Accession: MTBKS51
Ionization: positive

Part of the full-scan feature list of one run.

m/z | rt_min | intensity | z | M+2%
480.696 | 17.92 | 4.3e1 | - | -
416.775 | 17.92 | 4.0e1 | - | -
299.886 | 17.93 | 1.6e2 | - | -
171.991 | 17.93 | 1.1e2 | - | -
126.962 | 17.93 | 5.8e1 | - | -
288.882 | 17.93 | 5.7e1 | - | -
494.800 | 17.93 | 5.4e1 | - | -
371.780 | 17.93 | 4.1e1 | - | -
266.872 | 17.93 | 4.0e1 | - | -
303.876 | 17.94 | 1.5e2 | - | -
297.876 | 17.94 | 1.3e2 | 1 | -
453.773 | 17.94 | 7.9e1 | - | -
110.520 | 17.94 | 6.5e1 | - | -
259.883 | 17.94 | 8.7e1 | - | -
275.886 | 17.95 | 9.0e1 | - | -
294.860 | 17.95 | 6.8e1 | - | -
247.938 | 17.95 | 6.4e1 | - | -
140.958 | 17.95 | 4.4e1 | - | -
307.870 | 17.95 | 4.2e1 | - | -
254.855 | 17.96 | 9.1e1 | - | -
102.012 | 17.96 | 5.7e1 | - | -
180.989 | 17.96 | 4.7e1 | - | -
260.875 | 17.96 | 4.6e1 | - | -
408.777 | 17.97 | 1.3e2 | - | -
184.981 | 17.97 | 6.5e1 | - | -
494.791 | 17.97 | 4.3e1 | - | -
183.984 | 17.98 | 6.0e1 | - | -
223.986 | 17.98 | 4.9e1 | - | -
241.880 | 17.98 | 4.5e1 | - | -
142.961 | 17.99 | 1.3e2 | - | -
275.884 | 17.99 | 7.9e1 | - | -
152.996 | 17.99 | 4.9e1 | - | -
129.956 | 17.99 | 4.1e1 | - | -
406.785 | 17.99 | 3.8e1 | - | -
159.966 | 17.99 | 1.6e2 | - | -
114.966 | 18.01 | 1.3e2 | - | -
256.865 | 18.02 | 9.2e1 | - | -
140.955 | 18.02 | 4.5e1 | - | -
509.707 | 18.02 | 4.1e1 | - | -
480.713 | 18.04 | 6.7e1 | 1 | -
